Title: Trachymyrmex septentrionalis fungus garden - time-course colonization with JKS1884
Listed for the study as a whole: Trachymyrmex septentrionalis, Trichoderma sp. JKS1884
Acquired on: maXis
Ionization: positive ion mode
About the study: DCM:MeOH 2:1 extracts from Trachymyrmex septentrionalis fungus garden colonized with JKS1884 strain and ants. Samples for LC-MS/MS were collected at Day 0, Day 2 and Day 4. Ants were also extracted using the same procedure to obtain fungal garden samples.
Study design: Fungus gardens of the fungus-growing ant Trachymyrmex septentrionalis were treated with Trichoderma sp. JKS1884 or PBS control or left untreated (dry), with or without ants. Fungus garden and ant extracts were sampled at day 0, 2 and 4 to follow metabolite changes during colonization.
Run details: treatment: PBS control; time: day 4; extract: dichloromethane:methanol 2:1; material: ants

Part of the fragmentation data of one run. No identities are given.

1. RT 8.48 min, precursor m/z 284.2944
- 284.2909 [10000]
- 266.2823 [1682]
- 267.2842 [367]
- 98.1068 [355]
- 252.2733 [178]
- 109.1110 [165]
- 182.1901 [161]
- 134.1009 [149]
- 97.1058 [147]
- 153.1326 [125]
- 242.2486 [111]
- 96.0912 [97]
- 196.2027 [86]
- 228.8941 [86]
- 127.0774 [85]
- 154.1569 [79]
- 238.2589 [75]
- 282.2739 [74]
- 145.0953 [73]
- 172.1827 [73]
- 264.0579 [72]
- 161.1327 [71]

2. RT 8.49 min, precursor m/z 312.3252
- 312.3239 [10000]
- 116.1124 [964]
- 310.3071 [873]
- 159.0229 [750]
- 269.3104 [659]
- 164.0692 [626]
- 196.1433 [601]
- 102.0966 [593]
- 95.0897 [552]
- 123.1212 [552]
- 246.0879 [527]
- 99.0547 [486]
- 191.1089 [486]
- 199.0704 [478]
- 256.0589 [478]
- 200.2114 [461]
- 190.0952 [453]
- 271.1187 [453]
- 98.1075 [445]
- 109.1002 [445]

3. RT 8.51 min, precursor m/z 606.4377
- 276.1600 [10000]
- 258.1515 [6118]
- 336.1816 [5996]
- 322.1633 [4438]
- 217.1234 [3823]
- 434.2960 [3730]
- 235.1335 [3357]
- 606.4412 [2186]
- 277.1668 [2031]
- 190.1243 [1283]
- 382.1859 [1267]
- 494.3163 [1158]
- 364.1793 [1137]
- 189.1320 [1075]
- 259.1526 [1075]
- 435.2983 [1065]
- 245.1167 [997]
- 323.1674 [979]
- 189.1212 [933]
- 234.1494 [876]
- 448.3009 [816]
- 95.0930 [801]

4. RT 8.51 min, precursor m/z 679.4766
- 519.3595 [10000]
- 533.3821 [3215]
- 184.0724 [2969]
- 520.3754 [2791]
- 645.4768 [2220]
- 263.1232 [2163]
- 517.3869 [2135]
- 221.1199 [1879]
- 153.0552 [1736]
- 521.3762 [1575]
- 677.4279 [1479]
- 145.1124 [1414]
- 477.3138 [1271]
- 492.3686 [1243]
- 212.1002 [1224]
- 503.4604 [1205]
- 154.1281 [1177]
- 195.0995 [1157]
- 239.0946 [1157]
- 519.2927 [1110]
- 534.3875 [1110]
- 239.0750 [1100]

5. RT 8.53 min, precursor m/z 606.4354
- 276.1610 [10000]
- 258.1500 [5361]
- 336.1829 [4675]
- 322.1664 [4524]
- 235.1344 [3467]
- 217.1267 [3452]
- 434.2906 [3262]
- 606.4363 [2401]
- 277.1664 [2120]
- 190.1235 [1633]
- 323.1699 [1461]
- 189.1309 [1433]
- 435.2956 [1348]
- 364.1685 [1214]
- 382.1924 [1135]
- 337.1915 [1063]
- 294.1721 [988]
- 259.1518 [964]
- 236.1355 [944]
- 304.1541 [936]
- 218.1299 [876]
- 234.1502 [791]

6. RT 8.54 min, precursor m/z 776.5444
- 601.5265 [10000]
- 184.0764 [5605]
- 602.5234 [4351]
- 180.1404 [3699]
- 339.2909 [2418]
- 352.1528 [2418]
- 278.1183 [1803]
- 265.2520 [1702]
- 296.1334 [1547]
- 493.3927 [1527]
- 603.5353 [1093]
- 494.3971 [1089]
- 109.1057 [1012]
- 198.1455 [1009]
- 263.2319 [949]
- 95.0890 [940]
- 149.1354 [934]
- 121.1068 [926]
- 616.4046 [909]
- 247.2439 [862]
- 295.2886 [842]
- 306.2836 [808]

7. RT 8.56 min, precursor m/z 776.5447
- 601.5182 [10000]
- 602.5217 [4272]
- 184.0748 [2971]
- 493.3840 [2517]
- 339.2877 [2258]
- 294.2764 [2036]
- 352.1512 [1696]
- 265.2536 [1595]
- 276.2687 [1340]
- 259.2390 [1229]
- 109.1013 [1118]
- 180.1389 [1104]
- 278.1147 [1069]
- 617.5001 [1057]
- 594.5381 [956]
- 494.3847 [944]
- 308.2908 [903]
- 282.2769 [867]
- 603.5175 [828]
- 300.2909 [799]
- 135.1199 [769]
- 306.2759 [769]

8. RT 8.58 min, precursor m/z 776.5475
- 601.5176 [10000]
- 184.0743 [6221]
- 602.5206 [3542]
- 339.2879 [2122]
- 493.3922 [1963]
- 180.1393 [1924]
- 352.1499 [1807]
- 278.1144 [1432]
- 95.0915 [1370]
- 265.2540 [1338]
- 617.5060 [1302]
- 308.2947 [1096]
- 266.2544 [1049]
- 635.5250 [1046]
- 494.3900 [863]
- 603.5341 [816]
- 296.1208 [811]
- 229.1447 [804]
- 263.2353 [801]
- 276.2683 [781]
- 294.2809 [775]
- 149.1361 [757]

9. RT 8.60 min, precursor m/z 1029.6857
- 941.5919 [10000]
- 942.5922 [6299]
- 1029.6862 [5752]
- 853.5021 [3882]
- 335.2216 [3662]
- 333.2052 [2683]
- 755.4691 [2627]
- 655.3648 [2344]
- 629.3566 [2246]
- 923.5831 [2195]
- 781.4768 [1979]
- 757.4827 [1927]
- 669.4065 [1912]
- 811.5607 [1903]
- 739.4642 [1895]
- 433.2465 [1877]
- 109.1077 [1855]
- 767.4721 [1852]
- 571.3510 [1847]
- 795.5185 [1847]
- 854.4983 [1792]
- 531.3212 [1783]

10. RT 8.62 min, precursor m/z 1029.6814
- 941.6001 [10000]
- 1029.6802 [7197]
- 942.6038 [6357]
- 853.5065 [4985]
- 781.4857 [3120]
- 795.5001 [2661]
- 854.5061 [2534]
- 943.6098 [2462]
- 923.5865 [2021]
- 755.4792 [1949]
- 629.3680 [1898]
- 335.2195 [1809]
- 782.4816 [1688]
- 669.3950 [1637]
- 445.2572 [1591]
- 769.4839 [1545]
- 907.6015 [1514]
- 693.3984 [1453]
- 571.3610 [1405]
- 317.2106 [1361]
- 429.2675 [1285]
- 739.4867 [1273]

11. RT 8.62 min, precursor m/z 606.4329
- 322.1645 [10000]
- 276.1588 [3757]
- 304.1530 [2644]
- 323.1675 [2021]
- 434.2898 [1772]
- 258.1487 [894]
- 546.4139 [773]
- 277.1636 [770]
- 305.1583 [632]
- 435.2905 [597]
- 217.1226 [554]
- 606.4310 [545]
- 192.0670 [539]
- 388.2782 [447]
- 235.1333 [432]
- 324.1691 [417]
- 547.4222 [399]
- 280.1559 [392]
- 262.1469 [386]
- 416.2770 [340]
- 263.1289 [304]
- 147.0466 [267]

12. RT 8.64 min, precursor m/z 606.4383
- 322.1670 [10000]
- 276.1610 [3618]
- 434.2926 [2920]
- 304.1567 [2466]
- 323.1685 [1573]
- 546.4152 [1268]
- 305.1613 [1216]
- 277.1669 [968]
- 147.0447 [714]
- 217.1236 [693]
- 435.2894 [690]
- 606.4346 [649]
- 258.1479 [592]
- 192.0658 [583]
- 416.2865 [548]
- 388.2913 [530]
- 296.3253 [491]
- 245.1174 [440]
- 216.1406 [436]
- 336.1922 [392]
- 161.1353 [376]
- 352.3715 [363]

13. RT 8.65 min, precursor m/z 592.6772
- 592.6690 [10000]
- 213.0742 [765]
- 481.2704 [532]
- 590.6578 [373]
- 479.2547 [241]
- 533.3748 [239]
- 421.2481 [175]
- 214.0775 [157]
- 531.3550 [141]
- 211.0603 [133]
- 482.2724 [129]
- 229.0668 [109]
- 167.0674 [101]
- 185.0843 [97]
- 195.0666 [93]
- 480.2568 [92]
- 534.3771 [89]
- 369.1489 [84]
- 340.3922 [84]
- 149.0585 [75]
- 284.3354 [74]
- 367.1353 [72]

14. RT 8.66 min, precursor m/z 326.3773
- 326.3761 [10000]
- 324.3225 [701]
- 157.1714 [511]
- 284.2968 [487]
- 288.2176 [476]
- 215.0858 [434]
- 264.2792 [386]
- 129.0725 [351]
- 97.0825 [333]
- 123.1193 [321]
- 193.0834 [315]

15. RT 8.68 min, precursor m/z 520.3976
- 250.1439 [10000]
- 520.3998 [2408]
- 191.1086 [2206]
- 278.1388 [1947]
- 296.1483 [1796]
- 251.1472 [1414]
- 232.1335 [1354]
- 149.1001 [1252]
- 408.2734 [1169]
- 190.1246 [1075]
- 209.1180 [902]
- 208.1354 [512]
- 192.1108 [432]
- 163.1150 [416]
- 181.1223 [393]
- 279.1422 [323]
- 219.1031 [319]
- 297.1499 [271]
- 362.2661 [242]
- 260.1276 [239]
- 188.1089 [212]

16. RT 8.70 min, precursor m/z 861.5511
- 415.1743 [10000]
- 471.2362 [9272]
- 527.2996 [7832]
- 472.2396 [2708]
- 528.3024 [2649]
- 416.1777 [2537]
- 563.2259 [2307]
- 619.2886 [1552]
- 581.2353 [1394]
- 731.4156 [1186]
- 675.3511 [1152]
- 163.1143 [1115]
- 564.2296 [848]
- 219.1768 [784]
- 149.0637 [673]
- 582.2441 [562]
- 583.3607 [557]
- 529.3093 [554]
- 637.2999 [543]
- 267.1241 [541]
- 861.5523 [517]
- 620.2952 [513]

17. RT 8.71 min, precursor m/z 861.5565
- 415.1749 [10000]
- 471.2372 [7905]
- 527.2994 [7075]
- 416.1778 [2396]
- 528.3034 [2333]
- 472.2408 [1943]
- 563.2277 [1580]
- 619.2913 [1165]
- 581.2332 [1035]
- 163.1149 [1000]
- 149.0636 [1000]
- 675.3498 [995]
- 731.4193 [925]
- 219.1771 [768]
- 564.2319 [622]
- 267.1218 [544]
- 529.3014 [522]
- 583.3591 [510]
- 676.3538 [486]
- 620.2891 [480]
- 861.5472 [457]
- 732.4196 [415]

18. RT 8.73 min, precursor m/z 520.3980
- 250.1451 [10000]
- 191.1091 [2661]
- 278.1403 [2222]
- 296.1499 [1448]
- 232.1353 [1251]
- 520.3995 [1208]
- 149.1006 [1136]
- 251.1484 [1043]
- 190.1258 [1037]
- 408.2748 [959]
- 209.1197 [726]
- 208.1361 [580]
- 163.1159 [395]
- 181.1261 [348]
- 192.1150 [328]
- 297.1508 [315]
- 409.2792 [277]
- 188.1078 [272]
- 204.1431 [227]
- 236.1284 [221]
- 233.1387 [209]

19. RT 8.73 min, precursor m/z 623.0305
- 623.0341 [10000]
- 540.0082 [9628]
- 477.9898 [3798]
- 558.0179 [3131]
- 475.9933 [2305]
- 455.9880 [2068]
- 393.9709 [1643]
- 415.9729 [1483]
- 541.0108 [1319]
- 413.9780 [1210]
- 331.9545 [1107]
- 351.9615 [808]
- 289.9442 [685]
- 457.9849 [554]
- 395.9682 [495]
- 373.9669 [453]
- 287.9496 [444]
- 478.9901 [437]
- 333.9510 [427]
- 559.0226 [425]
- 290.9291 [390]
- 274.9329 [370]

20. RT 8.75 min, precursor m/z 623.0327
- 540.0071 [10000]
- 623.0342 [9906]
- 558.0187 [3749]
- 477.9891 [3668]
- 475.9950 [2076]
- 393.9703 [1985]
- 455.9871 [1943]
- 413.9778 [1515]
- 415.9721 [1499]
- 331.9540 [1279]
- 541.0100 [1196]
- 351.9608 [945]
- 457.9836 [794]
- 289.9441 [578]
- 290.9293 [475]
- 269.9371 [472]
- 329.9561 [457]
- 478.9867 [447]
- 353.9536 [430]
- 559.0188 [429]
- 287.9482 [379]
- 274.9322 [375]

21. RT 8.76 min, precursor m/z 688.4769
- 688.4781 [10000]
- 628.4559 [2385]
- 308.1492 [1514]
- 516.3301 [1459]
- 686.4615 [1008]
- 576.3511 [977]
- 629.4562 [879]
- 262.1460 [626]
- 290.1391 [585]
- 251.0923 [565]
- 309.1545 [506]
- 244.1342 [501]
- 280.1541 [501]
- 517.3325 [425]
- 216.0994 [398]
- 216.1404 [347]
- 404.2086 [305]
- 288.1235 [289]
- 626.4462 [285]
- 234.1495 [274]
- 577.3550 [238]
- 574.3376 [222]

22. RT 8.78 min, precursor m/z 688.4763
- 688.4744 [10000]
- 628.4564 [1887]
- 308.1497 [1848]
- 686.4576 [1187]
- 516.3227 [1083]
- 576.3508 [977]
- 262.1476 [721]
- 234.1503 [710]
- 629.4547 [687]
- 290.1388 [574]
- 280.1531 [545]
- 309.1508 [507]
- 577.3536 [478]
- 244.1323 [456]
- 630.4459 [355]
- 517.3265 [335]
- 306.1306 [317]
- 216.1380 [305]
- 433.2538 [305]
- 216.1032 [273]
- 514.3158 [267]
- 574.3240 [254]

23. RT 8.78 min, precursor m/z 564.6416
- 564.6418 [10000]
- 282.2766 [280]
- 310.3082 [253]
- 256.3026 [141]
- 284.3261 [135]
- 177.0498 [104]
- 281.2926 [100]
- 351.2593 [99]
- 341.4029 [89]
- 562.6255 [82]
- 299.3103 [67]
- 312.3306 [66]
- 159.1149 [64]
- 96.0863 [61]
- 286.3433 [61]
- 463.3296 [61]
- 561.4261 [60]
- 449.2823 [56]
- 169.0637 [54]
- 227.1107 [54]
- 322.3487 [54]
- 170.1266 [54]

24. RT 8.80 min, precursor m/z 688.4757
- 688.4736 [10000]
- 686.4545 [2227]
- 628.4584 [1796]
- 308.1482 [1145]
- 516.3310 [1101]
- 576.3466 [1013]
- 251.0922 [869]
- 629.4516 [760]
- 626.4352 [668]
- 234.1464 [660]
- 517.3406 [636]
- 244.1338 [580]
- 280.1536 [573]
- 194.1912 [570]
- 262.1458 [538]
- 645.3607 [521]
- 632.4460 [504]
- 216.0993 [494]
- 515.3404 [416]
- 290.1418 [411]
- 463.2136 [389]
- 216.1370 [386]

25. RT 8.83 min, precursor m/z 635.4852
- 547.3951 [10000]
- 213.0736 [4292]
- 395.2755 [3237]
- 548.4001 [3213]
- 635.4847 [2358]
- 617.4729 [2306]
- 409.2927 [1350]
- 396.2776 [874]
- 323.2550 [818]
- 618.4771 [816]
- 197.0794 [805]
- 505.3884 [737]
- 549.3999 [731]
- 465.3535 [696]
- 169.0506 [641]
- 451.3405 [641]
- 535.3945 [636]
- 297.1714 [587]
- 519.4010 [587]
- 295.2228 [582]
- 153.0565 [493]
- 495.3669 [485]

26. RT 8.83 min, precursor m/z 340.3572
- 340.3557 [10000]
- 338.3419 [1226]
- 198.2283 [190]
- 124.1163 [165]
- 320.3394 [138]
- 102.1012 [130]
- 135.0853 [126]
- 298.3425 [123]
- 230.1017 [120]
- 209.2024 [108]
- 98.1135 [106]
- 149.1317 [106]
- 297.1613 [106]
- 297.3486 [103]
- 150.1165 [96]
- 121.0697 [94]
- 260.0317 [90]
- 275.2417 [87]
- 97.1056 [84]
- 250.2613 [82]
- 257.0759 [82]
- 130.1220 [81]

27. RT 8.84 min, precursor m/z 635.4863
- 547.4000 [10000]
- 395.2762 [6069]
- 213.0741 [5952]
- 548.3978 [4612]
- 617.4811 [3379]
- 635.4786 [2959]
- 495.3610 [1968]
- 396.2768 [1605]
- 409.2915 [1501]
- 465.3514 [1497]
- 507.3638 [1368]
- 153.0552 [1362]
- 618.4804 [1285]
- 279.2352 [1282]
- 506.3883 [1190]
- 323.2536 [1187]
- 633.4240 [1187]
- 169.0479 [1179]
- 184.0737 [1069]
- 535.3975 [983]
- 451.3375 [980]
- 496.3720 [926]

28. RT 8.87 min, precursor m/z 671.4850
- 583.3975 [10000]
- 184.0759 [7100]
- 584.3938 [3091]
- 247.1324 [2852]
- 209.1197 [2559]
- 418.2682 [2166]
- 431.2708 [2136]
- 335.2162 [2076]
- 542.4052 [2035]
- 391.2420 [1826]
- 359.2606 [1707]
- 337.2676 [1349]
- 432.2841 [1301]
- 303.1531 [1265]
- 653.4748 [1199]
- 223.1328 [1152]
- 473.3210 [1116]
- 358.2562 [1080]
- 543.4089 [1044]
- 487.3416 [1002]
- 585.3939 [937]
- 211.0586 [931]

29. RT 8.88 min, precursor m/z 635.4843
- 507.3658 [10000]
- 508.3677 [2737]
- 213.0779 [1223]
- 547.3925 [1165]
- 635.4798 [1139]
- 337.1594 [1055]
- 495.3651 [737]
- 395.2652 [710]
- 617.4546 [596]
- 509.3690 [526]
- 153.0496 [519]
- 437.3136 [489]
- 465.3549 [462]
- 633.5275 [462]
- 109.1091 [429]
- 277.2157 [415]
- 614.4825 [415]
- 352.3905 [405]
- 409.2848 [402]
- 283.2535 [362]
- 396.2817 [355]
- 632.7061 [355]

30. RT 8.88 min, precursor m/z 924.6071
- 453.3069 [10000]
- 368.2539 [5981]
- 751.4690 [3577]
- 922.0148 [2893]
- 454.3105 [2708]
- 269.1867 [1840]
- 212.1672 [1755]
- 666.4215 [1691]
- 369.2549 [1583]
- 567.3550 [1552]
- 340.2584 [1381]
- 752.4753 [1321]
- 521.8361 [1145]
- 568.3633 [1054]
- 187.1379 [925]
- 127.1143 [919]
- 923.0217 [716]
- 242.1517 [698]
- 510.3319 [686]
- 667.4152 [685]
- 184.1737 [623]
- 455.2614 [529]

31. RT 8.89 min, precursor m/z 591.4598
- 503.3627 [10000]
- 351.2477 [4238]
- 504.3653 [3713]
- 573.4402 [3088]
- 169.0476 [2590]
- 591.4538 [2230]
- 451.3316 [1456]
- 462.3541 [1298]
- 574.4402 [1223]
- 407.3076 [969]
- 333.1603 [865]
- 505.3802 [817]
- 461.3529 [745]
- 421.3243 [743]
- 365.2615 [709]
- 475.3687 [680]
- 352.2522 [679]
- 279.2226 [654]
- 340.3861 [651]
- 491.3619 [623]
- 393.2901 [556]
- 253.1399 [528]

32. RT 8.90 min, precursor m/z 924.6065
- 453.2996 [10000]
- 922.0049 [8813]
- 368.2492 [6973]
- 923.0011 [3442]
- 212.1614 [2756]
- 567.3425 [2729]
- 269.1845 [2690]
- 340.2537 [2620]
- 666.4130 [2408]
- 751.4770 [2408]
- 369.2514 [1959]
- 667.4006 [1779]
- 454.3053 [1747]
- 568.3683 [1689]
- 127.1181 [1613]
- 169.1246 [1420]
- 242.1487 [1201]
- 752.4918 [1041]
- 213.1711 [1021]
- 270.2133 [995]
- 540.3179 [957]
- 299.1700 [931]

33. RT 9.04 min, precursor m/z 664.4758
- 664.4822 [10000]
- 552.3530 [8350]
- 492.3276 [2438]
- 662.4927 [2349]
- 380.2101 [2180]
- 440.2239 [2053]
- 278.1393 [1964]
- 334.1992 [1575]
- 553.3409 [1490]
- 335.2060 [1395]
- 396.2420 [1359]
- 262.1448 [1338]
- 216.1361 [1227]
- 324.1391 [1042]
- 493.3316 [974]
- 311.3020 [953]
- 441.2282 [932]
- 260.1236 [874]
- 336.2244 [869]
- 234.1579 [853]
- 232.1329 [827]
- 318.1994 [816]

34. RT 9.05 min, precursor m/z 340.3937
- 340.3919 [10000]
- 338.3414 [3555]
- 320.3300 [474]
- 270.2790 [301]
- 110.1024 [279]
- 300.2875 [254]
- 321.3320 [182]
- 109.1118 [182]
- 100.0801 [138]
- 256.2614 [131]
- 271.2794 [129]
- 282.2711 [129]
- 96.0907 [110]
- 296.3299 [108]
- 214.2157 [71]

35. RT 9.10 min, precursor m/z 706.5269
- 706.5317 [10000]
- 594.3966 [6289]
- 482.2734 [5269]
- 306.1297 [3809]
- 438.2853 [2744]
- 483.2839 [2261]
- 352.1456 [2146]
- 703.5203 [2136]
- 324.1462 [2080]
- 370.1459 [1965]
- 436.2746 [1918]
- 595.4078 [1899]
- 288.1222 [1804]
- 307.1523 [1357]
- 260.1242 [1235]
- 262.1414 [1177]
- 290.1421 [1149]
- 278.1423 [1064]
- 559.4033 [1054]
- 418.2571 [978]
- 548.3804 [959]
- 326.1620 [921]

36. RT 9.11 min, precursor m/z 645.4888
- 177.0901 [10000]
- 193.1219 [3240]
- 265.1774 [1741]
- 337.2382 [1509]
- 178.0922 [984]
- 309.2080 [880]
- 559.3954 [639]
- 194.1261 [545]
- 469.3499 [545]
- 338.2403 [305]
- 378.2318 [301]
- 286.1520 [287]
- 397.2885 [267]
- 325.2410 [238]
- 209.1550 [220]
- 497.3949 [202]

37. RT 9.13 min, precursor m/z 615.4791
- 177.0913 [10000]
- 193.1222 [4302]
- 337.2350 [1940]
- 309.2064 [1265]
- 178.0943 [723]
- 194.1212 [631]
- 241.0754 [623]
- 469.3396 [621]
- 223.0646 [586]
- 195.0651 [485]
- 197.0827 [412]
- 179.1044 [288]
- 169.0500 [271]
- 209.1481 [269]
- 310.2125 [269]
- 497.3876 [259]
- 265.1759 [242]
- 325.2366 [238]
- 169.0874 [231]
- 338.2342 [231]
- 191.1021 [229]
- 167.0709 [222]

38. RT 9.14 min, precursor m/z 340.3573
- 340.3583 [10000]
- 338.3415 [296]

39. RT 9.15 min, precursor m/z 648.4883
- 286.1428 [10000]
- 378.2242 [6655]
- 190.1236 [6094]
- 304.1536 [3687]
- 406.2191 [3394]
- 559.3896 [2769]
- 322.1677 [2622]
- 360.2129 [2267]
- 177.0892 [1881]
- 245.1161 [1860]
- 226.1223 [1511]
- 379.2272 [1398]
- 332.2216 [1257]
- 490.3538 [1251]
- 350.1560 [1215]
- 407.2193 [1208]
- 560.3953 [1080]
- 434.2818 [1019]
- 276.1574 [1010]
- 287.1464 [994]
- 188.1098 [988]
- 217.1201 [887]

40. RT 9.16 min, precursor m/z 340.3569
- 340.3559 [10000]
- 338.3384 [498]

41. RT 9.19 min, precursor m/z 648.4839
- 519.3658 [10000]
- 286.1429 [6885]
- 190.1233 [5845]
- 304.1541 [5610]
- 322.1648 [3594]
- 245.1195 [3428]
- 648.4786 [2595]
- 378.2224 [2483]
- 520.3707 [2483]
- 263.1326 [2225]
- 305.1554 [1775]
- 462.2878 [1694]
- 490.3494 [1181]
- 276.1594 [1170]
- 287.1462 [1158]
- 350.1557 [1136]
- 521.3698 [1096]
- 406.2132 [1048]
- 379.2229 [1011]
- 207.0979 [963]
- 424.2250 [819]
- 434.2883 [797]

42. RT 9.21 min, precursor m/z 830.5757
- 830.5717 [10000]
- 334.1622 [2830]
- 828.5601 [2013]
- 352.1729 [1830]
- 770.5529 [1620]
- 718.4412 [1120]
- 335.1621 [999]
- 658.4310 [775]
- 771.5750 [593]
- 288.1508 [568]
- 260.1635 [560]
- 350.1535 [544]
- 184.0664 [467]
- 109.1072 [430]
- 658.4705 [406]
- 261.2205 [402]
- 232.1684 [390]
- 332.1692 [390]
- 339.1442 [385]
- 121.1041 [378]
- 297.1194 [353]
- 772.5809 [349]

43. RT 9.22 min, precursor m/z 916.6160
- 916.6202 [10000]
- 378.1894 [1998]
- 856.5815 [1924]
- 857.5866 [1461]
- 914.5784 [1213]
- 360.1770 [999]
- 332.1823 [869]
- 151.1155 [694]
- 745.4565 [694]
- 315.1793 [683]
- 314.1693 [671]
- 335.2090 [660]
- 379.1836 [621]
- 913.5642 [604]
- 856.5211 [564]
- 855.5613 [559]
- 343.1761 [553]
- 744.4401 [525]
- 100.1229 [514]
- 435.2767 [508]
- 855.6023 [502]
- 567.3384 [497]

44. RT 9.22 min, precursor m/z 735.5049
- 735.5068 [10000]
- 239.0924 [4771]
- 257.1041 [3401]
- 193.0906 [2472]
- 237.0800 [2245]
- 733.4825 [2197]
- 623.3758 [1396]
- 675.4832 [1356]
- 238.0798 [1129]
- 165.0938 [1096]
- 733.5618 [1096]
- 731.5369 [1042]
- 149.1418 [969]
- 258.1023 [969]
- 391.2054 [948]
- 255.0891 [935]
- 240.0975 [889]
- 175.0793 [869]
- 279.0904 [848]
- 221.0767 [801]
- 511.2506 [775]
- 679.4490 [735]

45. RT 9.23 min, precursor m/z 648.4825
- 286.1429 [10000]
- 304.1539 [8936]
- 190.1242 [6016]
- 322.1658 [4434]
- 229.0734 [4036]
- 245.1174 [3823]
- 378.2257 [3572]
- 276.1588 [2654]
- 350.1581 [2476]
- 188.1093 [2415]
- 193.0536 [2345]
- 211.0593 [2290]
- 226.1243 [2147]
- 217.1225 [2008]
- 490.3551 [1962]
- 287.1486 [1904]
- 535.3228 [1672]
- 537.2714 [1533]
- 323.1750 [1398]
- 360.2133 [1387]
- 191.1309 [1360]
- 240.1452 [1340]

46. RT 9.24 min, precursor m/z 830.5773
- 830.5767 [10000]
- 334.1659 [3147]
- 770.5526 [2460]
- 828.5671 [2421]
- 184.0771 [1078]
- 306.1692 [1001]
- 352.1737 [958]
- 771.5593 [958]
- 658.4245 [930]
- 316.1593 [846]
- 297.1333 [634]
- 772.5754 [574]
- 718.4431 [550]
- 659.4336 [508]
- 241.1460 [490]
- 295.1191 [476]
- 710.5279 [465]
- 769.5427 [465]
- 288.1562 [462]
- 719.4587 [462]
- 353.1790 [451]
- 227.1407 [444]

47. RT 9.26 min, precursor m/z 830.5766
- 830.5774 [10000]
- 352.1716 [1484]
- 770.5497 [1421]
- 828.5551 [1047]
- 334.1595 [977]
- 288.1543 [914]
- 306.1698 [739]
- 771.5756 [735]
- 658.4250 [533]
- 718.4520 [531]
- 295.1246 [527]
- 316.1590 [479]
- 350.1664 [452]
- 184.0798 [393]
- 335.1685 [387]
- 353.1749 [373]
- 286.1415 [344]
- 337.1278 [332]
- 332.1471 [293]
- 233.1145 [287]
- 270.1445 [287]
- 293.2058 [285]

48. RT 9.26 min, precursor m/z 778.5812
- 778.5834 [10000]
- 184.0754 [2130]
- 229.1530 [1031]
- 119.0883 [1019]
- 153.0978 [833]
- 496.3130 [833]
- 355.0524 [800]
- 775.6248 [728]
- 233.1640 [662]
- 298.0996 [602]
- 255.2392 [589]
- 758.6125 [529]
- 578.3814 [522]
- 219.2106 [503]
- 519.3734 [503]
- 547.3650 [483]
- 123.1275 [476]
- 308.1543 [476]
- 689.4466 [476]
- 269.1805 [470]
- 193.1015 [463]
- 479.2903 [463]

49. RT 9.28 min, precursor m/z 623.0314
- 540.0060 [10000]
- 623.0331 [9441]
- 558.0161 [3732]
- 477.9898 [3629]
- 393.9681 [2804]
- 475.9917 [2370]
- 455.9879 [2194]
- 413.9756 [1492]
- 415.9704 [1464]
- 331.9514 [1398]
- 541.0049 [1211]
- 351.9561 [1160]
- 289.9438 [869]
- 457.9798 [723]
- 395.9679 [603]
- 353.9518 [540]
- 620.7114 [477]
- 329.9562 [448]
- 290.9263 [441]
- 269.9384 [424]
- 373.9652 [416]
- 247.9319 [393]

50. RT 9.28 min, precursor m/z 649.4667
- 649.4667 [10000]
- 647.4547 [3523]
- 213.0761 [2683]
- 537.3423 [2607]
- 538.3500 [930]
- 304.1566 [830]
- 365.1963 [782]
- 425.2140 [767]
- 535.3265 [742]
- 286.1398 [705]
- 185.0823 [599]
- 294.1328 [587]
- 589.4424 [521]
- 190.1234 [494]
- 193.0488 [449]
- 214.0806 [431]
- 195.0628 [408]
- 211.0570 [395]
- 406.2229 [376]
- 477.3156 [349]
- 229.0665 [338]
- 199.1135 [329]

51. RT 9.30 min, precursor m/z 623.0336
- 623.0275 [10000]
- 540.0037 [9571]
- 477.9880 [3564]
- 558.0138 [3382]
- 475.9913 [2279]
- 393.9672 [2275]
- 455.9852 [1867]
- 415.9687 [1735]
- 413.9739 [1424]
- 541.0054 [1255]
- 331.9520 [1056]
- 351.9604 [802]
- 289.9434 [653]
- 311.9502 [611]
- 620.7035 [548]
- 559.0128 [495]
- 457.9785 [453]
- 478.9821 [452]
- 290.9295 [438]
- 287.9420 [429]
- 352.9453 [429]
- 395.9671 [423]

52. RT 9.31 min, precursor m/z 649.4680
- 649.4680 [10000]
- 213.0766 [4915]
- 647.4515 [3228]
- 537.3395 [1598]
- 589.4476 [1561]
- 535.3234 [1215]
- 477.3220 [1003]
- 423.1980 [649]
- 214.0811 [624]
- 590.4504 [533]
- 167.0739 [524]
- 195.0673 [510]
- 538.3506 [482]
- 536.3276 [459]
- 365.1881 [452]
- 294.1327 [443]
- 304.1559 [415]
- 286.1465 [341]
- 211.0617 [306]
- 425.2153 [294]
- 193.0510 [288]
- 231.0886 [284]

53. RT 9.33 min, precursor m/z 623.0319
- 623.0300 [10000]
- 540.0050 [9286]
- 558.0121 [3633]
- 477.9887 [3258]
- 475.9926 [2321]
- 393.9689 [2160]
- 455.9861 [1732]
- 413.9789 [1459]
- 415.9732 [1400]
- 331.9536 [1185]
- 541.0054 [1064]
- 351.9592 [794]
- 457.9792 [766]
- 289.9421 [708]
- 620.7057 [704]
- 478.9869 [692]
- 287.9461 [579]
- 353.9545 [535]
- 290.9247 [493]
- 559.0165 [451]
- 211.0599 [431]
- 373.9635 [421]

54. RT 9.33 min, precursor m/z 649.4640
- 649.4637 [10000]
- 213.0785 [7612]
- 647.4485 [6880]
- 589.4438 [2856]
- 535.3232 [2224]
- 477.3210 [1886]
- 537.3367 [1875]
- 423.1977 [1334]
- 195.0674 [1166]
- 590.4479 [1129]
- 305.1750 [1029]
- 214.0808 [912]
- 211.0603 [887]
- 167.0763 [829]
- 177.0588 [716]
- 536.3281 [685]
- 538.3389 [663]
- 185.0840 [655]
- 322.1668 [461]
- 304.1638 [459]
- 311.0780 [396]
- 365.1945 [392]

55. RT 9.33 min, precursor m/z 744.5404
- 744.5410 [10000]
- 308.1524 [2927]
- 684.5172 [2507]
- 572.3939 [1381]
- 632.4158 [1172]
- 685.5354 [1145]
- 742.5074 [1055]
- 573.4028 [764]
- 305.1749 [736]
- 262.1489 [667]
- 309.1490 [664]
- 290.1338 [638]
- 460.2685 [628]
- 633.4123 [523]
- 244.1371 [475]
- 251.0960 [412]
- 306.1358 [393]
- 324.1476 [393]
- 234.1534 [369]
- 280.1500 [319]
- 291.1425 [317]
- 253.1129 [313]

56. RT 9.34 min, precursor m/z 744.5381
- 744.5399 [10000]
- 308.1476 [2854]
- 684.5184 [2644]
- 572.3892 [1790]
- 685.5236 [949]
- 742.5289 [931]
- 632.4142 [909]
- 290.1391 [900]
- 460.2633 [849]
- 573.3917 [837]
- 244.1341 [536]
- 262.1447 [521]
- 309.1482 [514]
- 305.1716 [482]
- 280.1574 [449]
- 216.1408 [447]
- 633.4237 [389]
- 306.1339 [362]
- 234.1491 [361]
- 686.5131 [342]
- 630.3964 [318]
- 288.1215 [317]

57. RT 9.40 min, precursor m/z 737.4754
- 737.4774 [10000]
- 308.1489 [4460]
- 575.4315 [1641]
- 290.1389 [945]
- 280.1549 [793]
- 326.1580 [745]
- 262.1477 [709]
- 576.4279 [663]
- 234.1442 [639]
- 251.1329 [425]
- 735.5201 [401]
- 391.2737 [379]
- 244.1337 [352]
- 309.1504 [341]
- 345.1797 [325]
- 246.1186 [311]
- 288.1191 [311]
- 734.4517 [309]
- 627.4466 [287]
- 276.2676 [282]
- 263.1452 [276]
- 306.1255 [268]

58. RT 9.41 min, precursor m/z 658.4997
- 658.4998 [10000]
- 656.4841 [4958]
- 546.3757 [3679]
- 544.3584 [2479]
- 434.2531 [1388]
- 547.3815 [1015]
- 432.2332 [998]
- 545.3625 [670]
- 433.2372 [656]
- 320.1147 [520]
- 416.2443 [471]
- 435.2543 [343]
- 388.2487 [246]
- 322.1224 [245]
- 225.0767 [242]
- 548.3788 [227]
- 417.2884 [217]
- 414.2180 [199]
- 305.1713 [196]
- 197.0773 [171]
- 249.1809 [165]
- 147.1201 [153]

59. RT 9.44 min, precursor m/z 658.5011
- 658.5008 [10000]
- 656.4863 [2991]
- 546.3736 [2869]
- 544.3604 [1676]
- 434.2503 [793]
- 547.3712 [684]
- 432.2359 [559]
- 545.3649 [415]
- 227.0907 [236]
- 548.3742 [184]
- 320.1107 [173]
- 225.0836 [168]
- 322.1288 [158]
- 388.2486 [155]
- 435.2483 [146]
- 206.1905 [143]
- 416.2438 [126]
- 304.1196 [120]
- 549.3472 [119]
- 414.2211 [117]
- 433.2459 [114]
- 370.2304 [109]

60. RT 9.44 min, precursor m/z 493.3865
- 493.3848 [10000]
- 381.2630 [8306]
- 269.1354 [3232]
- 382.2636 [2253]
- 270.1377 [503]
- 318.7998 [420]
- 381.8020 [379]
- 336.8053 [314]
- 383.2723 [266]
- 121.1031 [260]
- 175.1473 [258]
- 426.7886 [231]
- 274.8021 [225]
- 271.2013 [204]
- 491.2826 [195]
- 135.1151 [190]
- 147.1169 [178]
- 444.8008 [178]
- 216.0980 [172]
- 229.0891 [172]
- 312.1508 [169]

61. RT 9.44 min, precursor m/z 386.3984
- 300.3251 [10000]
- 284.3320 [7715]
- 282.3164 [7266]
- 285.3324 [1824]
- 368.3875 [1790]
- 301.3296 [1362]
- 283.3207 [1015]
- 384.4092 [809]
- 338.3826 [553]
- 298.3092 [435]
- 296.3315 [378]
- 367.3629 [343]
- 384.3235 [317]
- 191.1108 [301]
- 114.1364 [298]
- 269.1581 [290]
- 369.3916 [271]
- 341.3918 [263]
- 302.3463 [252]
- 300.9447 [244]
- 109.0705 [237]
- 161.1298 [233]

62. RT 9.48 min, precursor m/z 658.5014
- 658.4926 [10000]
- 546.3700 [2786]
- 547.3729 [1332]
- 434.2474 [1114]
- 656.4987 [811]
- 656.4731 [758]
- 227.0911 [608]
- 416.2301 [492]
- 544.3506 [409]
- 432.2323 [365]
- 225.0773 [351]
- 548.3766 [320]
- 549.3336 [319]
- 435.2500 [298]
- 207.0650 [277]
- 223.1016 [229]
- 206.1933 [213]
- 264.1183 [202]
- 304.1105 [187]
- 181.0825 [185]
- 545.3421 [185]
- 488.2933 [175]

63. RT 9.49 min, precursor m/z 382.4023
- 382.4019 [10000]
- 340.3560 [6401]
- 340.3907 [2161]
- 282.3151 [1836]
- 341.3587 [1362]
- 341.3931 [516]
- 322.3463 [511]
- 283.3192 [454]
- 284.3310 [438]
- 380.3875 [390]
- 296.3260 [372]
- 342.3710 [281]
- 326.3485 [218]
- 200.1982 [197]
- 145.1418 [195]
- 300.3253 [170]
- 110.1081 [162]
- 380.4320 [162]
- 97.1095 [158]
- 166.0644 [158]
- 95.0882 [154]
- 111.1233 [142]
